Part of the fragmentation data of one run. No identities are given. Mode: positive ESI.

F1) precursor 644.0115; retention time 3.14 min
246.928 / 7; 350.008 / 6; 453.932 / 6; 477.938 / 8; 482.764 / 6; 536.398 / 7; 538.006 / 7; 539.997 / 20; 545.215 / 6; 561.969 / 5; 582.012 / 15; 583.011 / 13; 599.952 / 12; 602.024 / 100; 603.038 / 18; 618.984 / 6; 619.969 / 9; 637.971 / 9; 639.982 / 16; 640.977 / 10; 641.026 / 9; 644.012 / 60

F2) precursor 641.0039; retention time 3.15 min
185.947 / 4; 351.964 / 4; 393.985 / 4; 430.812 / 6; 436.987 / 5; 454.010 / 5; 481.981 / 6; 491.925 / 4; 498.934 / 6; 503.975 / 6; 528.625 / 5; 538.005 / 4; 556.306 / 6; 582.010 / 8; 601.952 / 8; 602.022 / 100; 602.096 / 12; 603.040 / 16; 604.055 / 5; 617.981 / 4; 622.028 / 6; 640.996 / 17

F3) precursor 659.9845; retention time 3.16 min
205.057 / 16; 227.982 / 12; 256.854 / 12; 267.947 / 11; 337.981 / 14; 371.965 / 11; 426.158 / 17; 447.169 / 10; 453.981 / 11; 505.930 / 12; 518.002 / 12; 526.946 / 10; 539.989 / 13; 555.970 / 11; 562.017 / 15; 582.026 / 10; 585.197 / 10; 592.981 / 14; 602.021 / 100; 603.034 / 16; 622.016 / 11; 640.959 / 13

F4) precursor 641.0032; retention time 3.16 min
230.019 / 5; 288.979 / 4; 303.127 / 5; 455.975 / 8; 520.041 / 5; 582.009 / 6; 582.075 / 7; 583.026 / 4; 601.910 / 4; 602.021 / 100; 603.025 / 14; 604.026 / 11; 637.983 / 6; 640.994 / 21

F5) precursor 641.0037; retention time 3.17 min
236.863 / 5; 248.988 / 5; 265.966 / 6; 267.109 / 7; 289.960 / 6; 319.226 / 5; 322.017 / 5; 338.011 / 5; 373.961 / 5; 512.731 / 5; 532.765 / 5; 538.014 / 6; 539.015 / 6; 540.053 / 6; 542.026 / 5; 582.023 / 15; 602.022 / 100; 603.034 / 13; 617.991 / 7; 619.967 / 6; 620.942 / 5; 641.006 / 30

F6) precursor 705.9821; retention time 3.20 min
154.146 / 8; 336.921 / 11; 357.007 / 7; 415.970 / 12; 497.990 / 9; 518.011 / 8; 524.211 / 8; 540.003 / 11; 550.921 / 11; 553.965 / 8; 559.014 / 8; 602.026 / 15; 602.099 / 7; 603.018 / 23; 617.994 / 7; 621.637 / 8; 622.039 / 7; 644.013 / 100; 645.015 / 20; 645.992 / 9; 665.969 / 17; 685.966 / 7

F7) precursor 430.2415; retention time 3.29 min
102.092 / 7; 115.038 / 5; 123.114 / 10; 159.062 / 23; 159.116 / 5; 216.123 / 100; 217.127 / 8; 242.140 / 7; 430.245 / 4

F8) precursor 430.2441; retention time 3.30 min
99.041 / 5; 102.088 / 6; 112.987 / 5; 115.036 / 13; 123.116 / 14; 128.097 / 5; 159.061 / 29; 160.064 / 4; 176.087 / 4; 216.122 / 100; 217.127 / 13; 242.105 / 4; 242.135 / 5; 331.209 / 6

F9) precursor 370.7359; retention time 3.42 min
100.967 / 38; 133.083 / 38; 247.978 / 41; 258.971 / 33; 270.985 / 53; 279.972 / 87; 289.979 / 60; 299.985 / 41; 300.971 / 100; 311.947 / 41; 340.000 / 50; 343.146 / 40; 348.994 / 42

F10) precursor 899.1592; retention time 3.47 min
214.913 / 12; 218.113 / 49; 222.898 / 6; 238.880 / 6; 257.956 / 6; 278.134 / 100; 279.137 / 21; 280.130 / 8; 299.148 / 7; 400.035 / 10; 468.997 / 4; 593.746 / 8; 617.993 / 7; 644.018 / 26; 645.020 / 6; 679.963 / 4; 685.941 / 6; 686.959 / 5; 694.728 / 6; 746.762 / 6; 755.020 / 9; 878.592 / 5

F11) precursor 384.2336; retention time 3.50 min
156.114 / 5; 156.138 / 43; 157.141 / 16; 158.165 / 5; 178.119 / 17; 183.146 / 68; 184.147 / 15; 201.119 / 5; 205.130 / 100; 211.125 / 4; 295.196 / 4; 296.193 / 4

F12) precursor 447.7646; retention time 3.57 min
124.080 / 31; 131.065 / 25; 133.085 / 100; 177.106 / 36; 205.124 / 18; 208.976 / 38; 214.905 / 34; 221.128 / 22; 240.122 / 24; 267.086 / 16; 285.125 / 22; 287.148 / 15; 288.792 / 25; 309.188 / 35; 349.185 / 18; 352.983 / 23; 365.136 / 23; 372.989 / 29; 378.154 / 22; 389.168 / 18; 425.238 / 34; 438.235 / 16

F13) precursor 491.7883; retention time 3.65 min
117.091 / 64; 133.083 / 100; 134.089 / 39; 177.116 / 22; 186.045 / 15; 190.981 / 19; 221.137 / 55; 254.978 / 24; 256.920 / 20; 265.162 / 20; 269.827 / 25; 283.154 / 26; 292.969 / 20; 309.199 / 26; 317.953 / 21; 348.151 / 20; 372.914 / 28; 404.878 / 16; 415.251 / 23; 455.097 / 17; 458.939 / 18; 479.251 / 20

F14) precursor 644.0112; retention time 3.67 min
120.980 / 9; 185.001 / 14; 186.959 / 12; 189.044 / 9; 237.032 / 9; 269.930 / 9; 319.983 / 13; 328.959 / 11; 375.947 / 10; 377.840 / 10; 454.951 / 10; 479.864 / 10; 501.954 / 10; 537.999 / 9; 540.018 / 18; 575.959 / 10; 582.001 / 11; 602.026 / 100; 603.024 / 28; 639.816 / 11; 641.375 / 10; 644.013 / 64

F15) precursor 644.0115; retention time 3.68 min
125.018 / 5; 207.035 / 6; 254.917 / 8; 309.022 / 7; 426.974 / 5; 435.991 / 8; 473.984 / 8; 517.998 / 7; 519.029 / 6; 539.998 / 10; 542.030 / 6; 562.987 / 6; 582.025 / 14; 602.023 / 100; 602.335 / 6; 604.024 / 8; 619.955 / 9; 637.974 / 5; 639.971 / 9; 640.907 / 8; 641.337 / 6; 644.012 / 68

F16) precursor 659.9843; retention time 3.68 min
289.175 / 9; 290.799 / 15; 331.213 / 10; 336.805 / 6; 358.886 / 9; 376.970 / 9; 380.810 / 14; 393.970 / 19; 436.000 / 9; 455.998 / 17; 542.010 / 9; 552.939 / 8; 602.023 / 100; 619.946 / 12; 622.048 / 8; 630.162 / 8; 639.992 / 9; 641.016 / 9; 642.484 / 20; 650.009 / 11; 655.800 / 11; 657.324 / 20

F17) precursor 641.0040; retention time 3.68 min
134.085 / 6; 188.100 / 5; 201.122 / 6; 300.993 / 8; 351.238 / 6; 366.661 / 5; 402.790 / 6; 411.953 / 6; 412.794 / 5; 496.005 / 5; 518.004 / 7; 538.015 / 5; 540.016 / 9; 541.995 / 6; 543.016 / 6; 561.989 / 6; 566.925 / 5; 582.012 / 5; 601.961 / 7; 602.025 / 100; 603.029 / 20; 641.008 / 20

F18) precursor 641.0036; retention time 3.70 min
177.094 / 6; 188.104 / 5; 199.127 / 9; 253.873 / 5; 351.964 / 5; 392.223 / 4; 455.980 / 4; 477.984 / 7; 512.952 / 4; 518.024 / 8; 541.991 / 7; 574.733 / 6; 583.026 / 12; 602.027 / 100; 603.034 / 8; 603.959 / 5; 619.287 / 5; 619.950 / 6; 631.007 / 9; 637.972 / 6

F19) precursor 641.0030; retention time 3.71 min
287.945 / 8; 331.960 / 10; 400.798 / 6; 413.270 / 6; 415.970 / 7; 456.004 / 7; 485.141 / 7; 508.560 / 6; 519.989 / 12; 538.028 / 6; 540.008 / 15; 542.911 / 8; 562.021 / 8; 582.032 / 7; 602.029 / 100; 602.323 / 5; 602.869 / 7; 603.022 / 11; 604.039 / 7; 630.998 / 7; 637.977 / 10; 641.000 / 47

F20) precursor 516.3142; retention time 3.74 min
102.068 / 42; 118.987 / 7; 133.087 / 100; 142.009 / 15; 168.106 / 20; 177.106 / 46; 201.225 / 5; 221.134 / 27; 249.168 / 7; 307.967 / 9; 317.827 / 8; 356.853 / 13; 396.104 / 15

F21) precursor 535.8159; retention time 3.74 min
118.090 / 17; 128.074 / 20; 133.085 / 100; 166.089 / 44; 177.109 / 37; 179.109 / 14; 221.140 / 27; 222.143 / 15; 239.151 / 14; 243.123 / 17; 267.060 / 23; 283.176 / 17; 284.131 / 24; 311.862 / 15; 391.198 / 20; 415.227 / 13; 430.277 / 18; 438.168 / 15; 447.829 / 19; 456.944 / 14; 466.868 / 15; 525.279 / 16

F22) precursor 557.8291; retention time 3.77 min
124.074 / 22; 131.051 / 12; 133.083 / 94; 177.083 / 14; 177.111 / 100; 188.100 / 14; 211.114 / 18; 221.141 / 42; 283.109 / 14; 283.190 / 23; 287.147 / 11; 304.987 / 13; 310.195 / 12; 328.204 / 12; 348.164 / 17; 426.940 / 17; 471.191 / 12; 474.199 / 11; 477.060 / 12; 507.266 / 11; 534.092 / 11; 555.958 / 11

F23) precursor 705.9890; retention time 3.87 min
264.780 / 13; 281.961 / 13; 335.023 / 12; 364.016 / 8; 461.000 / 9; 461.120 / 10; 534.019 / 10; 546.004 / 15; 546.782 / 12; 552.942 / 11; 602.038 / 33; 603.034 / 13; 603.142 / 11; 604.880 / 9; 621.137 / 9; 622.027 / 22; 623.021 / 12; 644.012 / 100; 645.016 / 33; 646.026 / 14; 685.980 / 10; 705.990 / 37

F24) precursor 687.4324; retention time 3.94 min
117.089 / 16; 133.082 / 76; 155.094 / 15; 177.112 / 100; 188.100 / 17; 199.112 / 20; 309.199 / 17; 371.219 / 12; 438.880 / 19; 461.943 / 13; 477.977 / 15; 481.266 / 12; 529.319 / 13; 540.005 / 23; 601.998 / 28; 622.046 / 14; 623.166 / 11; 628.979 / 34; 635.980 / 17; 640.987 / 12; 644.023 / 12; 649.007 / 18

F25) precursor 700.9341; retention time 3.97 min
117.094 / 13; 133.086 / 13; 134.089 / 15; 195.132 / 12; 239.148 / 18; 265.173 / 9; 296.013 / 16; 304.814 / 16; 395.889 / 10; 432.271 / 8; 583.081 / 10; 600.688 / 10; 600.843 / 14; 618.978 / 7; 622.062 / 12; 625.686 / 10; 639.017 / 7; 644.010 / 100; 645.023 / 16; 659.867 / 11; 697.933 / 7; 699.270 / 8

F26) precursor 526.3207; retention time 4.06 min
102.065 / 28; 111.072 / 24; 124.078 / 17; 133.085 / 100; 144.072 / 22; 146.093 / 15; 166.083 / 14; 169.113 / 16; 177.109 / 31; 208.834 / 14; 223.151 / 12; 239.950 / 11; 283.176 / 17; 288.867 / 18; 315.955 / 16; 320.963 / 15; 332.007 / 13; 419.222 / 11; 421.863 / 16; 459.291 / 13; 491.262 / 12; 495.278 / 13

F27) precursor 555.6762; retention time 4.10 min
124.081 / 28; 133.084 / 100; 133.993 / 13; 134.088 / 13; 177.112 / 37; 188.101 / 23; 265.168 / 17; 283.177 / 15; 285.059 / 10; 299.973 / 9; 319.681 / 12; 336.223 / 11; 389.027 / 16; 408.993 / 13; 423.239 / 13; 444.959 / 10; 447.021 / 14; 470.046 / 12; 482.276 / 15; 524.276 / 10; 525.279 / 12; 547.350 / 15

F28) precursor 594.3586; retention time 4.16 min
111.073 / 15; 117.086 / 8; 124.077 / 19; 133.084 / 100; 134.085 / 10; 151.086 / 8; 159.089 / 9; 166.090 / 10; 177.111 / 28; 199.024 / 9; 221.134 / 9; 222.135 / 11; 283.163 / 8; 301.181 / 8; 309.197 / 7; 338.875 / 8; 353.211 / 13; 356.439 / 10; 415.259 / 8; 478.034 / 12; 494.016 / 8; 565.289 / 8

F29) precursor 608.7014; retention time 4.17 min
111.070 / 11; 113.058 / 9; 117.088 / 11; 124.075 / 11; 133.083 / 100; 156.069 / 8; 166.089 / 12; 168.107 / 9; 177.113 / 28; 178.107 / 9; 179.117 / 8; 183.077 / 10; 190.054 / 9; 196.086 / 11; 205.093 / 8; 221.137 / 10; 231.102 / 8; 239.151 / 9; 240.157 / 9; 297.026 / 9; 370.238 / 9; 504.262 / 8

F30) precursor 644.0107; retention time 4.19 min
124.076 / 14; 133.086 / 10; 134.086 / 9; 139.052 / 11; 166.091 / 12; 188.101 / 9; 221.138 / 12; 222.140 / 13; 237.115 / 10; 297.000 / 10; 307.943 / 11; 352.940 / 9; 393.871 / 12; 518.028 / 12; 569.332 / 12; 582.008 / 13; 582.039 / 15; 602.020 / 100; 603.018 / 39; 637.978 / 13; 642.016 / 9; 644.008 / 33

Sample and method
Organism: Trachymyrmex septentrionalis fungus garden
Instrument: maXis
Sample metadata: method: C18 UHPLC, maXis Q-TOF ESI; extract: DCM:MeOH 2:1; material: fungus garden
Data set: 20180213 NSF FGA metadata MassIVE
Tags: Fungus-growing Ants, Trachymyrmex septentrionalis
